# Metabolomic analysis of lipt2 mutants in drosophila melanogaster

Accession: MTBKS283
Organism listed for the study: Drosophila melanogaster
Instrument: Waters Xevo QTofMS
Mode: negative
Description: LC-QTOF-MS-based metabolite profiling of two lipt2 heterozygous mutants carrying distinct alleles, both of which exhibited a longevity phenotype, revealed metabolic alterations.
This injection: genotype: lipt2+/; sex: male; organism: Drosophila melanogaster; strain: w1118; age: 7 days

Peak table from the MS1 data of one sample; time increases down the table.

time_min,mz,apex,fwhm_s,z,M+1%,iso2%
14.58,410.290,7.3e2,4,-,-,-
14.58,305.215,9.5e1,4,-,-,-
14.58,213.186,5.6e1,6,-,-,-
14.59,339.203,6.4e1,4,1,24,-
14.59,239.062,4.4e1,4,-,-,-
14.60,597.305,1.7e2,4,1,29,-
14.60,571.287,3.6e1,4,-,-,-
14.61,450.262,1.3e2,3,-,-,-
14.61,377.274,1.7e1,4,-,-,-
14.64,578.343,3.2e1,4,-,-,-
14.64,522.280,3.0e1,5,-,-,-
14.64,241.212,3.0e1,2,-,-,-
14.65,227.202,1.5e3,3,1,16,-
14.66,277.218,3.9e2,4,-,-,-
14.66,476.279,2.0e2,5,1,26,-
14.66,570.322,2.6e1,3,-,-,-
14.67,695.313,2.4e1,4,-,-,-
14.68,253.217,1.4e3,3,-,-,-
14.68,307.229,4.5e2,3,1,23,-
14.68,439.352,4.2e1,3,-,-,-
14.70,241.219,1.7e2,6,1,16,-
14.71,241.216,2.4e2,4,1,12,-
14.72,279.232,5.9e3,3,1,15,-
14.72,452.279,5.0e2,3,-,-,-
14.72,560.476,1.2e2,2,-,-,-
14.72,389.246,8.8e1,2,-,-,-
14.73,413.294,1.0e2,4,-,-,-
14.73,611.342,3.1e1,4,-,-,-
14.74,478.295,2.3e2,4,1,22,-
14.74,339.231,1.3e2,3,-,-,-
14.74,369.265,3.8e1,5,-,-,-
14.74,340.231,3.4e1,3,-,-,-
14.77,301.239,2.1e2,5,-,-,-
14.77,323.219,1.2e2,4,-,-,-
14.77,533.452,1.1e2,4,-,-,-
14.77,587.510,6.1e1,4,-,-,-
14.77,367.240,2.9e1,6,-,-,-
14.78,255.233,1.1e4,4,1,16,1
14.78,537.489,2.3e2,2,-,-,-
14.78,659.506,4.0e1,4,-,-,-
14.79,281.248,3.4e3,4,1,21,-
14.79,256.239,9.7e2,6,-,-,-
14.79,284.273,3.5e1,9,-,-,-
14.79,230.873,2.8e1,4,-,-,-
14.79,611.531,2.1e1,4,-,-,-
14.81,401.294,4.3e1,3,-,-,-
14.82,269.248,3.4e2,3,-,-,-
14.82,199.171,4.8e1,4,-,-,-
14.82,392.293,2.4e1,10,-,-,-
14.85,653.397,9.4e1,3,-,-,-
14.85,639.379,8.0e1,3,-,-,-
14.85,248.977,5.0e1,30,-,-,-
14.85,377.274,4.8e1,8,1,38,-
14.87,679.400,3.7e1,2,-,-,-
14.88,283.264,1.0e4,3,1,25,-
14.88,100.934,1.2e3,5,1,11,5
14.88,567.537,9.0e2,3,-,-,-
14.88,329.270,2.8e2,4,1,20,4
14.88,351.252,1.2e2,3,1,20,-
14.88,495.307,8.0e1,6,-,-,-
14.88,98.940,7.4e1,5,-,-,-
14.88,128.949,5.8e1,10,-,-,-
14.88,132.943,4.9e1,6,-,-,-
14.88,365.267,4.6e1,4,-,-,-
14.88,182.990,2.0e1,7,-,-,-
14.89,744.600,7.8e1,6,-,-,-
14.89,775.518,3.4e1,4,-,-,-
14.89,119.034,3.2e1,6,-,-,-
14.92,505.333,1.2e2,3,1,31,-
14.92,873.475,1.0e2,4,1,46,-
14.92,743.591,1.0e2,6,-,-,-
14.92,591.286,5.7e1,6,-,-,-
14.92,199.169,5.1e1,9,-,-,-
14.93,801.538,5.9e2,3,1,59,-
14.93,459.328,4.7e2,3,1,32,-
14.93,787.521,4.3e2,3,-,-,-
14.93,519.350,7.9e1,5,-,-,-
14.93,591.274,5.7e1,6,-,-,-
14.94,417.323,4.0e1,5,-,-,-
14.95,778.470,2.9e2,3,-,-,-
14.95,280.234,2.9e1,8,-,-,-
14.95,515.386,2.3e1,4,-,-,-
14.96,281.247,5.1e1,6,-,-,-
14.99,391.293,3.7e1,4,-,-,-
14.99,405.304,1.7e1,6,-,-,-
15.00,855.499,9.8e1,3,1,66,-
15.00,312.298,6.3e1,3,-,-,-
15.00,691.463,3.2e1,3,-,-,-
15.01,803.552,5.3e2,3,1,42,-
15.01,789.532,3.3e2,4,1,54,14
15.01,780.488,3.0e2,3,1,53,-
15.01,876.482,7.5e1,4,1,43,-
15.01,767.485,4.8e1,3,-,-,-
15.01,201.857,4.7e1,4,-,-,-
15.01,730.470,4.4e1,3,-,-,-
15.02,831.506,1.9e2,6,1,57,-
15.02,875.496,1.3e2,3,-,-,-
15.02,717.475,1.2e2,4,1,43,16
15.02,119.036,2.9e1,8,-,-,-
15.04,743.491,2.8e2,3,-,-,-
15.04,756.483,4.6e1,3,-,-,-
15.04,843.407,3.5e1,3,-,-,-
15.06,857.518,3.0e2,3,1,46,-
15.06,459.330,7.4e1,6,1,29,-
15.06,134.894,6.2e1,10,-,-,-
15.06,202.860,2.6e1,6,-,-,-
15.07,782.496,2.0e2,4,1,39,19
15.08,769.503,2.9e2,3,1,48,-
15.09,591.281,2.0e2,4,1,58,12
15.09,807.505,1.4e2,3,1,59,-
15.09,522.327,4.9e1,4,-,-,-
15.09,198.868,2.6e1,10,-,-,-
15.09,589.272,2.4e1,4,-,-,-
15.10,719.487,2.1e2,3,-,-,-
15.10,635.399,2.7e1,4,-,-,-
15.11,833.517,3.3e2,6,1,39,15
15.11,758.498,1.5e2,4,1,48,-
15.11,256.240,2.2e1,3,-,-,-
15.11,136.895,1.9e1,4,-,-,-
15.14,845.430,1.5e2,3,1,59,-
15.15,200.859,2.4e2,13,1,21,-
15.15,230.870,2.3e2,12,-,-,-
15.15,161.913,9.1e1,11,-,-,-
15.15,339.328,7.2e1,4,-,-,-
15.16,745.502,6.6e2,4,1,42,-
15.17,771.518,1.3e3,3,1,44,14
15.17,495.306,3.7e2,3,-,-,-
15.17,859.533,3.2e2,5,1,49,14
15.17,784.514,2.7e2,3,1,48,-
15.17,497.302,1.4e2,3,-,-,-
15.17,279.236,5.7e1,13,-,-,-
15.17,365.344,4.4e1,4,-,-,-
15.17,126.938,1.9e1,5,-,-,-
15.19,100.934,1.7e3,4,1,12,4
15.19,130.944,1.2e3,5,1,15,4
15.19,459.327,3.7e2,4,1,37,10
15.19,199.170,1.6e2,3,1,14,-
15.19,479.355,1.1e2,4,1,28,-
15.19,98.940,8.8e1,5,-,-,-
15.19,699.480,6.7e1,2,-,-,-
15.19,128.947,6.5e1,5,-,-,-
15.19,89.024,6.1e1,7,-,-,-
15.19,284.267,4.8e1,8,-,-,-
15.19,451.356,4.1e1,4,-,-,-
15.19,61.989,2.7e1,4,-,-,-
15.19,736.451,2.2e1,4,-,-,-
15.19,131.154,2.0e1,4,-,-,-
15.19,341.114,2.0e1,2,-,-,-
15.19,99.004,1.7e1,6,-,-,-
15.20,493.359,5.2e2,4,1,35,-
15.20,465.364,1.7e2,3,-,-,-
15.20,128.950,7.0e1,7,-,-,-
15.20,611.409,3.0e1,2,-,-,-
15.23,721.501,2.4e1,3,-,-,-
15.24,279.233,7.7e1,29,-,-,-
15.24,541.415,5.5e1,4,-,-,-
15.24,835.531,4.6e1,6,-,-,-
15.26,747.521,7.9e1,4,1,45,-
15.27,199.173,4.6e1,4,-,-,-
15.27,760.509,4.1e1,8,1,63,-
15.27,119.033,3.2e1,11,-,-,-
15.27,734.484,1.8e1,8,-,-,-
15.28,786.530,2.1e2,4,1,51,-
15.28,861.557,6.0e1,3,-,-,-
15.28,591.273,2.6e1,4,-,-,-
15.30,773.530,1.8e1,5,1,61,-
15.33,459.325,4.8e1,9,-,-,-
15.33,142.021,2.7e1,16,-,-,-
15.33,567.430,2.0e1,6,-,-,-
15.34,281.248,3.7e1,20,-,-,-
15.34,798.528,3.2e1,3,1,64,-
15.34,284.264,3.1e1,9,-,-,-
15.34,631.480,2.3e1,3,-,-,-
15.35,722.490,3.2e1,4,-,-,-
15.35,119.035,2.8e1,27,-,-,-
15.35,368.359,2.0e1,5,-,-,-
15.37,748.513,1.3e2,4,1,46,-
15.37,660.461,1.2e2,3,-,-,-
15.37,816.507,2.1e1,4,-,-,-
15.38,736.499,1.1e2,7,1,47,-
15.38,762.532,1.1e2,4,-,-,-
15.38,281.254,2.0e1,8,-,-,-
15.38,825.555,2.0e1,5,-,-,-
15.40,736.492,1.2e2,4,-,-,-
15.40,529.410,5.3e1,6,-,-,-
15.41,543.423,6.7e1,6,1,36,-
15.41,838.556,2.0e1,4,-,-,-
15.43,686.477,3.4e2,4,1,46,-
15.43,788.545,2.4e2,5,1,51,-
15.43,774.531,2.4e2,5,-,-,-
15.43,699.485,2.5e1,7,-,-,-
15.43,856.542,1.9e1,4,-,-,-
15.46,569.445,1.9e1,6,-,-,-
15.46,555.431,1.9e1,3,-,-,-
15.48,712.492,7.1e2,4,1,45,14
15.48,814.560,2.8e2,4,1,45,-
15.48,800.547,2.2e2,5,1,51,-
15.48,780.479,3.8e1,4,-,-,-
15.51,284.268,2.7e1,5,-,-,-
15.54,841.577,1.1e2,4,-,-,-
15.55,738.510,1.0e3,4,1,48,11
15.55,826.564,1.9e2,4,1,47,-
15.55,842.590,4.7e1,4,-,-,-
15.56,840.587,1.9e2,5,-,-,-
15.56,806.498,2.1e1,4,-,-,-
15.57,142.018,1.8e1,6,-,-,-
15.59,523.438,3.3e2,3,1,29,-
15.59,100.933,2.5e2,4,-,-,-
15.59,509.425,1.8e2,3,-,-,-
15.59,130.944,1.7e2,4,1,13,-
15.59,510.419,6.8e1,4,-,-,-
15.59,142.022,2.3e1,8,-,-,-
15.61,459.330,3.8e1,5,-,-,-
15.61,685.530,2.6e1,4,-,-,-
15.61,101.931,2.1e1,6,-,-,-
15.63,688.494,3.6e2,4,1,42,9
15.63,790.566,1.9e2,3,1,37,12
15.63,776.547,1.6e2,4,1,49,-
15.64,756.480,2.2e1,5,-,-,-
15.68,782.495,2.5e1,4,-,-,-
15.68,717.531,2.1e1,5,-,-,-
15.69,714.511,4.8e2,6,1,43,13
15.69,284.271,2.6e1,13,-,-,-
15.70,802.567,2.0e2,4,1,46,14
15.71,816.580,2.2e2,6,1,42,17
15.71,817.577,8.3e1,6,-,-,-
15.71,597.475,4.6e1,5,-,-,-
15.71,598.475,3.3e1,4,-,-,-
15.71,256.231,2.0e1,7,-,-,-
15.75,740.526,7.8e2,4,1,47,11
15.75,842.601,1.3e2,4,-,-,-
15.76,828.588,9.9e1,8,-,-,-
15.76,623.496,3.7e1,3,-,-,-
15.76,624.490,1.9e1,4,-,-,-
15.76,830.593,1.7e1,5,-,-,-
15.77,829.579,5.6e1,6,-,-,-
15.82,199.168,4.8e1,6,-,-,-
15.82,459.327,3.7e1,10,-,-,-
15.83,255.236,1.4e2,6,1,17,-
15.85,697.525,4.4e1,10,-,-,-
15.85,281.250,3.3e1,7,-,-,-
15.85,669.521,2.2e1,6,-,-,-
15.85,699.511,2.2e1,10,-,-,-
15.86,698.521,3.4e1,8,-,-,-
15.86,227.196,1.7e1,4,-,-,-
15.87,284.272,2.6e1,6,-,-,-
15.89,279.235,5.7e1,17,-,-,-
15.89,131.945,2.6e1,8,-,-,-
15.90,119.037,2.8e1,13,-,-,-
15.90,101.933,2.4e1,8,-,-,-
15.90,248.963,2.3e1,8,-,-,-
15.90,505.334,1.8e1,15,1,28,-
15.92,661.518,1.8e1,5,-,-,-
15.94,119.034,2.3e1,13,-,-,-
15.96,716.530,1.7e2,4,1,42,-
15.96,784.515,2.3e1,4,-,-,-
15.97,804.585,6.4e1,4,1,29,9
16.00,742.544,1.4e2,4,1,67,13
16.00,199.171,5.3e1,12,-,-,-
16.01,810.530,2.2e1,8,-,-,-
16.01,831.588,2.0e1,6,-,-,-
16.04,459.327,3.7e1,18,-,-,-
16.04,683.548,3.3e1,6,-,-,-
16.05,711.541,5.7e1,7,1,48,-
16.06,625.507,4.5e1,3,-,-,-
16.06,459.335,3.6e1,9,-,-,-
16.10,279.234,6.1e1,4,-,-,-
16.10,128.945,2.0e1,7,-,-,-
16.13,199.169,4.4e1,9,-,-,-
16.13,180.972,2.0e1,15,-,-,-
16.15,131.947,2.5e1,9,-,-,-
16.15,209.006,2.1e1,13,-,-,-
16.18,637.511,2.6e1,7,-,-,-
16.20,101.934,2.9e1,42,-,-,-
16.20,256.234,2.9e1,7,-,-,-
16.22,677.545,1.9e1,4,-,-,-
16.22,663.527,1.9e1,5,-,-,-
16.24,284.267,5.4e1,19,-,-,-
16.24,128.949,2.0e1,17,-,-,-
16.27,283.265,2.0e2,31,-,-,-
16.27,697.562,2.1e1,10,-,-,-
16.29,98.940,1.7e1,17,-,-,-
16.33,248.965,3.3e1,10,-,-,-
16.34,728.567,2.7e1,6,-,-,-
16.35,99.006,3.0e1,45,-,-,-
16.36,199.172,5.0e1,22,-,-,-
16.38,209.002,1.7e1,8,-,-,-
16.39,281.249,4.5e1,31,-,-,-
16.39,223.021,1.8e1,13,-,-,-
16.43,197.006,1.8e1,8,-,-,-
16.46,527.448,1.3e2,5,-,-,-
16.50,279.234,7.8e1,29,1,21,-
16.58,112.985,3.7e2,60,-,-,-
16.61,255.234,1.7e2,41,-,-,-
16.61,284.270,5.1e1,22,-,-,-
16.61,199.170,4.3e1,7,1,18,-
16.62,209.007,1.9e1,3,-,-,-
16.62,280.239,1.7e1,4,-,-,-
16.63,199.173,4.6e1,5,-,-,-
16.63,180.972,2.2e1,15,-,-,-
16.65,248.965,3.3e1,4,-,-,-
16.67,89.024,3.5e1,7,-,-,-
16.68,262.980,2.5e1,6,-,-,-
16.69,100.933,5.2e2,3,1,11,-
16.69,130.945,4.6e2,3,1,14,-
16.69,125.043,4.1e1,4,-,-,-
16.69,441.002,3.9e1,3,-,-,-
16.69,119.035,3.7e1,22,-,-,-
16.69,98.939,2.5e1,4,-,-,-
16.70,141.016,4.4e3,4,1,5,1
16.70,127.001,1.3e3,4,1,5,-
16.70,223.020,4.0e2,3,-,-,-
16.70,305.024,3.9e2,3,-,-,-
16.70,59.015,3.6e2,6,1,4,-
16.70,209.004,1.5e2,5,-,-,-
16.70,455.015,7.9e1,3,-,-,-
16.70,276.994,7.4e1,6,-,-,-
16.70,194.991,4.1e1,7,-,-,-
16.70,523.002,4.1e1,3,-,-,-
16.70,306.032,3.9e1,2,-,-,-
16.71,142.024,2.3e2,7,-,-,-
16.73,142.976,9.2e1,4,-,-,-
16.73,321.000,6.4e1,3,-,-,-
16.76,201.026,9.7e1,4,-,-,-
16.76,299.006,8.1e1,4,-,-,-
16.76,187.010,4.5e1,3,-,-,-
16.76,202.025,1.8e1,3,-,-,-
16.77,219.010,3.6e1,8,-,-,-
16.77,173.975,3.2e1,4,-,-,-
16.78,217.003,1.4e3,5,-,-,-
16.78,202.988,6.4e2,5,1,7,2
16.78,374.994,2.3e2,4,-,-,-
16.78,360.978,1.8e2,3,-,-,-
16.78,188.972,1.8e2,6,-,-,-
16.78,346.963,7.3e1,3,-,-,-
16.78,532.977,5.9e1,5,-,-,-
16.78,518.964,5.8e1,3,-,-,-
16.78,220.997,2.0e1,7,-,-,-
16.80,332.944,2.2e1,3,-,-,-
16.81,389.969,3.6e1,7,-,-,-
16.84,231.979,2.5e2,5,-,-,-
16.84,173.971,5.2e1,3,-,-,-
16.84,159.957,3.3e1,4,-,-,-
16.85,203.949,3.4e1,5,-,-,-
16.87,232.979,4.2e1,6,-,-,-
16.88,232.974,3.8e1,9,-,-,-
16.89,185.964,1.8e1,9,-,-,-
16.90,186.959,4.5e1,8,-,-,-
16.90,230.952,3.4e1,8,-,-,-
16.90,216.936,1.9e1,7,-,-,-
16.91,240.971,3.4e2,8,-,-,-
16.91,242.970,1.7e2,6,1,17,76
16.91,182.966,1.1e2,6,1,9,59
16.91,228.951,4.6e1,8,-,-,-
16.91,154.932,3.2e1,5,-,-,-
16.91,212.942,3.0e1,4,-,-,-
16.91,124.959,2.4e1,8,-,-,-
16.92,182.963,1.3e2,9,1,8,50
16.92,226.955,7.3e1,6,-,-,-
16.92,170.945,2.6e1,8,-,-,-
16.92,158.932,2.2e1,8,-,-,-
16.92,172.945,2.1e1,7,-,-,-
16.99,127.003,5.4e1,17,-,-,-
17.03,156.989,2.3e1,10,-,-,-
17.06,188.971,2.4e1,5,-,-,-
17.14,242.969,2.0e1,8,-,-,-
17.19,156.993,3.0e1,6,-,-,-
17.21,127.001,5.5e1,67,-,-,-
17.24,112.986,3.1e1,36,-,-,-
17.33,116.926,1.7e1,15,-,-,-
17.34,116.931,1.8e1,13,-,-,-
17.37,240.966,1.8e1,8,-,-,-
17.48,240.973,1.8e1,16,-,-,-
17.49,116.928,1.7e1,8,-,-,-
17.63,112.987,2.7e1,18,-,-,-
18.02,112.985,2.0e1,22,-,-,-
18.08,202.990,3.0e1,12,-,-,-
18.23,156.990,4.5e1,67,-,-,-
18.25,202.991,2.9e1,5,-,-,-
18.35,142.975,1.9e1,6,-,-,-
18.42,202.990,3.5e1,17,-,-,-
18.45,119.034,2.3e1,83,-,-,-
18.51,118.919,1.7e1,33,-,-,-
18.54,112.987,2.6e1,6,-,-,-
18.60,202.987,3.4e1,11,-,-,-
18.66,112.984,1.9e1,8,-,-,-
18.70,119.038,1.9e1,8,-,-,-
18.75,118.919,1.8e1,13,-,-,-
18.79,118.919,1.8e1,13,-,-,-
18.81,202.990,3.3e1,6,-,-,-
19.07,202.989,2.9e1,15,-,-,-
19.16,156.990,4.3e1,45,-,-,-
19.24,119.035,2.0e1,8,-,-,-
19.24,118.921,1.9e1,22,-,-,-
19.29,112.986,2.6e1,9,-,-,-
19.47,127.000,5.0e1,13,-,-,-
19.59,119.036,2.3e1,27,-,-,-
19.65,217.004,9.2e1,123,-,-,-
19.79,112.989,1.8e1,14,-,-,-
